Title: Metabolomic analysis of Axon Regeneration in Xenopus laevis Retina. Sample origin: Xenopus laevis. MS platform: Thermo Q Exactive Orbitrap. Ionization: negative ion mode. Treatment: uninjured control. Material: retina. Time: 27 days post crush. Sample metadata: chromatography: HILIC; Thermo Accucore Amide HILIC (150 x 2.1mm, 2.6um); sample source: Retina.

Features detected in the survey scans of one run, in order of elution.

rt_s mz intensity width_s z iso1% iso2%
189 318.0877 7.5e4 4 - - -
189 307.9614 7.3e4 4 - - -
189 163.8388 7.2e4 4 - - -
189 129.9749 7.0e4 4 - - -
189 231.9317 7.0e4 15 - - -
189 418.0813 6.6e4 6 - - -
189 144.8929 6.6e4 5 - - -
189 182.8962 6.5e4 5 - - -
189 126.8800 6.4e4 10 - - -
189 159.8780 6.4e4 8 - - -
189 284.0813 5.9e4 7 - - -
189 146.9076 5.7e4 5 - - -
189 188.9327 5.6e4 8 - - -
189 262.9766 5.6e4 4 - - -
189 246.8054 5.6e4 5 - - -
189 188.8610 5.6e4 9 - - -
189 118.0038 5.5e4 3 - - -
189 181.0362 5.2e4 17 - - -
189 152.9248 4.8e4 9 - - -
189 243.7554 4.4e4 7 - - -
189 138.0188 4.3e4 8 - - -
189 98.9057 4.0e4 4 - - -
189 241.7578 4.0e4 16 - - -
189 325.1848 3.7e4 15 - - -
189 245.9476 3.4e4 9 - - -
189 191.9303 3.3e4 17 - - -
189 192.0510 3.3e4 9 - - -
189 115.0027 3.1e4 7 - - -
189 87.7093 3.0e4 9 - - -
189 179.9024 2.9e4 9 - - -
189 130.9558 2.9e4 10 - - -
189 119.9928 2.8e4 8 - - -
189 90.5181 2.4e4 4 - - -
189 108.9346 2.0e4 7 - - -
189 70.6203 1.6e4 14 - - -
192 138.8590 2.1e5 5 - - -
192 386.0752 1.6e5 9 - - -
192 107.9928 1.1e5 7 - - -
192 135.9699 9.5e4 4 - - -
192 87.7111 8.1e4 4 - - -
192 91.8757 6.4e4 5 - - -
192 87.7112 4.4e4 7 - - -
192 87.7121 3.9e4 5 - - -
192 207.9182 3.5e4 12 - - -
193 789.3878 4.0e4 5 - - -
193 87.7091 1.4e4 8 - - -
196 162.8398 3.6e4 7 - - -
196 188.8609 3.5e4 9 - - -
196 116.0342 3.1e4 15 - - -
196 179.9023 1.7e4 8 - - -
200 107.9927 1.3e5 5 - - -
200 91.0104 6.7e4 12 - - -
201 138.8592 2.5e5 4 - - -
201 157.8718 2.4e5 3 - - -
201 258.0467 2.2e5 4 - - -
201 125.8992 2.1e5 6 - - -
201 391.1893 2.0e5 4 - - -
201 118.0135 2.0e5 4 - - -
201 170.8701 1.9e5 4 - - -
201 128.9586 1.7e5 4 - - -
201 155.9697 1.7e5 4 - - -
201 165.0004 1.5e5 4 - - -
201 244.9854 1.4e5 4 - - -
201 172.8671 1.3e5 4 - - -
201 142.8957 1.3e5 6 - - -
201 209.8334 1.3e5 6 - - -
201 219.0905 1.2e5 5 - - -
201 157.8702 1.1e5 4 - - -
201 204.9437 1.1e5 8 - - -
201 178.8148 9.6e4 4 - - -
201 180.9725 9.0e4 5 - - -
201 386.0749 7.7e4 5 - - -
201 178.9767 7.6e4 4 - - -
201 159.8686 7.2e4 6 - - -
201 127.8963 7.0e4 6 - - -
201 249.9419 6.5e4 5 - - -
201 185.8651 6.4e4 7 - - -
201 336.0782 6.1e4 9 - - -
201 222.8297 5.1e4 6 - - -
201 221.8523 4.2e4 7 - - -
201 305.9635 4.2e4 8 - - -
201 789.4369 3.8e4 14 - - -
201 114.9888 2.8e4 9 - - -
201 215.8682 2.3e4 6 - - -
201 165.9024 2.2e4 8 - - -
202 125.8981 1.6e5 6 - - -
202 235.9260 1.5e5 12 - - -
202 227.7937 1.2e5 6 - - -
202 191.8546 8.0e4 8 - - -
202 176.8167 8.0e4 6 - - -
202 188.9325 6.2e4 14 - - -
202 158.0715 5.7e4 5 - - -
202 307.9610 3.8e4 7 - - -
202 226.8237 3.5e4 5 - - -
202 157.8623 3.4e4 8 - - -
202 128.8770 3.2e4 5 - - -
202 143.8642 3.1e4 7 - - -
202 91.4903 2.8e4 5 - - -
205 146.9377 2.0e5 21 - - -
206 173.0834 1.7e5 6 - - -
206 75.0074 1.2e5 8 - - -
207 135.0748 1.7e5 6 - - -
207 789.4174 6.1e4 10 - - -
210 87.7113 8.7e4 5 - - -
211 220.0974 5.0e4 5 - - -
212 391.1892 2.5e5 10 - - -
212 776.5457 1.4e5 9 1 51 -
212 130.0135 1.2e5 9 - - -
212 157.8702 9.3e4 13 - - -
212 220.0994 8.7e4 17 - - -
212 789.4045 8.5e4 10 - - -
212 293.0895 7.5e4 8 - - -
212 168.9886 7.2e4 9 - - -
212 151.0252 6.1e4 9 - - -
213 421.2270 1.5e5 21 - - -
213 87.7100 9.5e4 9 - - -
213 194.9881 7.7e4 8 - - -
213 192.9283 7.6e4 14 - - -
213 991.8478 6.7e4 6 - - -
213 790.5984 6.4e4 8 - - -
213 187.0969 6.1e4 6 - - -
214 87.7106 1.1e5 30 - - -
214 203.7986 8.8e4 27 - - -
215 91.0949 1.2e5 18 - - -
215 90.5178 8.5e4 6 - - -
215 311.1690 8.1e4 16 - - -
215 960.1175 7.4e4 8 - - -
215 173.1076 5.9e4 13 - - -
216 157.8715 1.2e5 19 - - -
216 805.5803 1.1e5 15 - - -
216 778.5613 1.0e5 13 - - -
216 789.4375 8.9e4 7 - - -
216 500.2786 5.8e4 9 - - -
218 525.2820 1.5e5 19 - - -
221 192.0508 1.5e5 45 - - -
221 161.0711 9.0e4 21 - - -
221 160.0221 8.5e4 54 - - -
222 789.4215 1.1e5 19 - - -
223 169.8328 2.0e5 18 - - -
223 115.9195 9.5e4 8 - - -
223 159.0655 8.8e4 28 - - -
223 194.9881 7.0e4 10 - - -
224 144.9225 2.2e5 9 - - -
224 198.8078 2.1e5 19 - - -
224 789.4088 1.4e5 9 - - -
224 309.1016 4.9e4 17 - - -
225 196.8108 2.0e5 25 - - -
225 613.3346 1.4e5 27 - - -
225 206.0124 6.1e4 24 - - -
226 87.7109 1.3e5 39 - - -
226 256.8221 7.7e4 17 - - -
226 789.3723 7.6e4 8 - - -
226 119.9927 7.6e4 6 - - -
226 139.0125 5.1e4 7 - - -
227 171.8310 1.1e5 15 - - -
227 111.0188 6.6e4 8 - - -
228 87.7136 1.2e5 20 - - -
228 878.4982 5.4e4 8 - - -
229 196.0471 1.7e5 8 - - -
229 293.1761 1.3e5 15 - - -
230 92.9736 2.1e5 70 - - -
230 538.3153 8.5e4 20 - - -
230 498.2630 6.4e4 15 - - -
230 138.0186 5.8e4 21 - - -
231 566.3468 2.1e5 8 - - -
231 131.0339 1.9e5 22 - - -
231 91.4904 1.7e5 66 - - -
231 789.3919 1.3e5 12 - - -
231 258.8190 1.0e5 4 - - -
231 161.0712 8.7e4 61 - - -
231 834.5300 8.3e4 14 - - -
231 182.0218 6.5e4 13 - - -
231 129.0294 5.5e4 6 - - -
232 116.0342 1.5e5 42 - - -
232 128.9319 1.0e5 32 - - -
233 612.3313 2.3e5 19 - - -
233 196.8422 1.6e5 25 - - -
233 198.8392 1.5e5 41 - - -
233 345.1836 1.4e5 8 - - -
233 540.3311 1.2e5 25 - - -
233 293.0894 1.1e5 24 - - -
233 392.1925 1.0e5 8 - - -
233 264.1355 9.9e4 41 - - -
233 220.0990 9.6e4 13 - - -
233 311.9750 7.1e4 19 - - -
234 87.0075 2.5e5 53 - - -
235 146.0450 6.6e4 9 - - -
235 173.1076 6.4e4 13 - - -
236 227.7933 1.3e5 15 - - -
236 336.0781 1.2e5 10 - - -
236 194.9881 1.0e5 23 - - -
236 158.9775 9.5e4 27 - - -
237 162.9816 2.2e5 28 - - -
237 231.9315 2.1e5 5 - - -
237 125.8992 2.1e5 19 - - -
237 125.8980 2.0e5 8 - - -
237 119.0339 1.9e5 9 - - -
237 203.9467 1.9e5 13 - - -
237 160.9534 1.7e5 17 - - -
237 182.8961 1.6e5 6 - - -
237 206.0125 1.5e5 17 - - -
237 206.9441 1.3e5 6 - - -
237 325.1846 9.3e4 13 - - -
237 127.8963 8.9e4 17 - - -
237 197.8893 8.5e4 8 - - -
238 191.9284 2.4e5 5 - - -
238 228.9939 1.8e5 17 - - -
238 177.8648 1.6e5 18 - - -
238 194.9238 1.5e5 10 - - -
238 144.9423 1.4e5 4 - - -
238 87.7122 1.1e5 10 - - -
238 87.7135 1.0e5 6 - - -
238 125.0233 6.2e4 14 - - -
239 142.8957 2.3e5 7 - - -
239 191.8546 2.3e5 18 - - -
239 244.9854 2.3e5 19 - - -
239 165.0004 2.3e5 19 - - -
239 68.9944 2.1e5 7 - - -
239 107.9927 2.0e5 25 - - -
239 386.0748 1.8e5 5 - - -
239 298.0965 1.7e5 5 - - -
239 185.8651 1.7e5 17 - - -
239 105.9593 1.5e5 18 - - -
239 159.8686 1.5e5 18 - - -
239 196.0470 1.4e5 13 - - -
239 182.9880 1.0e5 24 - - -
239 159.8778 1.0e5 16 - - -
239 314.1126 9.5e4 8 - - -
239 328.1281 9.1e4 20 - - -
239 118.0135 8.7e4 7 - - -
239 224.8266 8.7e4 16 - - -
239 311.1689 8.3e4 6 - - -
239 216.8768 7.7e4 12 - - -
239 180.8119 7.6e4 8 - - -
239 157.8622 7.0e4 8 - - -
239 170.0715 5.4e4 6 - - -
240 87.7104 1.3e5 45 - - -
240 99.0075 1.1e5 13 - - -
240 321.1030 7.7e4 16 - - -
240 190.9341 5.5e4 15 - - -
242 91.0197 1.8e5 8 - - -
242 115.0390 1.4e5 67 - - -
242 121.0284 1.3e5 71 - - -
242 113.0233 1.1e5 10 - - -
242 143.0340 5.2e4 6 - - -
244 90.5177 1.7e5 25 - - -
244 129.0295 8.0e4 18 - - -
244 297.9591 6.4e4 7 - - -
245 172.0921 1.8e5 6 - - -
245 144.9909 1.3e5 20 - - -
245 133.0397 1.1e5 42 - - -
245 172.0948 7.0e4 12 - - -
246 309.9584 1.2e5 15 - - -
246 287.1516 9.0e4 27 - - -
247 71.0125 1.5e5 29 - - -
247 107.0224 9.0e4 42 - - -
247 993.5726 6.2e4 7 - - -
248 178.8333 1.0e5 13 - - -
248 176.8363 6.6e4 7 - - -
249 219.0904 1.7e5 20 - - -
249 179.8618 9.3e4 16 - - -
249 220.0996 7.8e4 7 - - -
250 158.9777 2.1e5 24 - - -
250 236.0869 1.4e5 8 - - -
250 90.5181 1.2e5 26 - - -
251 126.9348 1.8e5 71 - - -
252 179.9021 9.1e4 18 - - -
252 196.0471 6.9e4 10 - - -
253 117.0182 2.1e5 8 - - -
253 164.1016 1.8e5 12 - - -
253 187.0970 8.4e4 10 - - -
254 163.8461 4.1e4 9 - - -
256 297.9592 9.7e4 8 - - -
257 441.6815 2.3e5 7 - - -
257 439.6845 2.0e5 7 - - -
257 181.0807 6.2e4 8 - - -
258 443.6785 1.5e5 10 - - -
258 467.7158 9.8e4 14 - - -
258 437.6875 9.4e4 15 - - -
258 99.0075 8.5e4 10 - - -
259 94.0101 2.0e5 77 - - -
259 129.0547 1.9e5 80 - - -
259 789.4111 1.1e5 6 - - -
259 143.0341 9.2e4 19 - - -
259 117.0546 7.7e4 31 - - -
259 299.8662 5.9e4 7 - - -
259 83.0238 5.7e4 12 - - -
260 159.8442 2.0e5 8 - - -
260 197.8023 1.2e5 12 - - -
261 381.1604 2.0e5 19 - - -
261 156.0557 1.7e5 5 - - -
261 162.8352 6.8e4 12 - - -
262 568.2685 1.0e5 26 - - -
262 179.9021 8.1e4 13 - - -
262 293.1762 7.7e4 9 - - -
262 219.8451 7.6e4 29 - - -
263 136.8905 2.5e5 4 - - -
263 253.8268 2.1e5 23 - - -
263 194.1029 1.9e5 10 - - -
263 256.8220 1.7e5 20 - - -
263 250.1117 1.4e5 19 - - -
263 171.8302 1.3e5 17 - - -
263 236.0958 1.1e5 13 - - -
265 261.8132 1.2e5 27 - - -
265 789.3700 1.1e5 14 - - -
265 91.0408 8.6e4 17 - - -
265 73.9693 4.8e4 10 - - -
266 87.7078 1.2e5 19 - - -
267 169.8345 1.3e5 19 - - -
267 173.8283 7.2e4 16 - - -
268 87.7108 1.3e5 27 - - -
269 162.8416 1.5e5 18 - - -
270 121.0131 2.1e5 74 - - -
270 164.8386 1.2e5 12 - - -
271 297.9592 9.5e4 12 - - -
271 160.0222 6.0e4 8 - - -
272 172.0911 1.9e5 19 - - -
272 258.8191 1.6e5 29 - - -
272 98.0235 1.5e5 38 - - -
272 197.8023 1.4e5 7 - - -
272 151.8733 1.2e5 13 - - -
272 87.7125 1.1e5 15 - - -
272 113.9251 1.0e5 14 - - -
272 213.8795 1.0e5 16 - - -
272 155.8662 8.1e4 8 - - -
273 87.7118 1.2e5 22 - - -
273 102.0184 1.1e5 10 - - -
273 164.9265 9.3e4 25 - - -
273 128.9319 8.5e4 28 - - -
273 187.0970 5.9e4 16 - - -
274 202.8021 9.2e4 13 - - -
274 182.0219 4.9e4 16 - - -
275 87.7101 1.4e5 31 - - -
276 145.9304 1.1e5 9 - - -
277 131.9146 2.2e5 5 - - -
277 154.8679 2.0e5 14 - - -
277 190.9207 1.4e5 13 - - -
277 163.8966 1.4e5 16 - - -
277 133.9226 1.1e5 8 - - -
277 789.3848 1.1e5 12 - - -
277 150.8887 1.0e5 10 - - -
277 138.8891 9.8e4 5 - - -
277 194.9054 8.6e4 10 - - -
277 118.9247 7.4e4 10 - - -
277 170.8629 7.3e4 7 - - -
278 117.9276 2.2e5 10 - - -
278 318.0191 2.0e5 8 - - -
278 180.8918 1.8e5 9 - - -
278 156.8649 1.5e5 10 - - -
278 172.8418 1.5e5 6 - - -
278 174.8389 1.3e5 6 - - -
278 173.9255 1.3e5 15 - - -
278 789.4025 1.2e5 8 - - -
279 244.0957 7.8e4 7 - - -
280 133.0397 7.3e4 26 - - -
280 117.0546 5.7e4 10 - - -
281 469.7128 2.5e5 4 - - -
281 467.7155 1.7e5 4 - - -
281 87.7143 9.0e4 9 - - -
282 130.0135 2.4e5 13 - - -
282 163.8461 2.1e5 5 - - -
282 165.0004 1.6e5 3 - - -
282 267.8481 1.4e5 10 - - -
282 87.7135 1.2e5 13 - - -
282 195.8037 5.4e4 4 - - -
283 203.9468 2.0e5 5 - - -
283 231.9315 1.6e5 9 - - -
283 91.0951 1.6e5 15 - - -
283 211.8305 1.5e5 10 - - -
283 87.7162 1.4e5 5 - - -
283 91.8758 8.3e4 9 - - -
284 336.8591 1.0e5 5 - - -
284 297.8694 1.0e5 16 - - -
284 206.9442 7.8e4 8 - - -
284 178.9036 4.6e4 12 - - -
285 194.9238 2.4e5 5 - - -
285 91.4907 9.4e4 9 - - -
285 181.8993 7.7e4 10 - - -
285 87.7174 6.2e4 5 - - -
288 87.7106 3.9e4 8 - - -
289 125.8981 2.5e5 6 - - -
289 182.8961 2.4e5 12 - - -
289 260.1408 1.9e5 5 - - -
289 179.9022 1.8e5 5 - - -
289 265.8513 1.6e5 4 - - -
289 307.9611 1.2e5 8 - - -
289 185.8651 1.1e5 9 - - -
289 184.8859 1.0e5 6 - - -
289 174.8643 9.6e4 9 - - -
289 159.8687 6.9e4 6 - - -
289 194.9882 6.5e4 9 - - -
289 178.8147 5.4e4 8 - - -
289 240.8553 5.4e4 7 - - -
289 93.0090 4.5e4 6 - - -
290 221.8004 2.5e5 4 - - -
290 172.0912 2.3e5 7 - - -
290 232.1091 2.2e5 4 - - -
290 177.8442 2.2e5 4 - - -
290 163.8463 2.2e5 4 - - -
290 161.8491 2.1e5 4 - - -
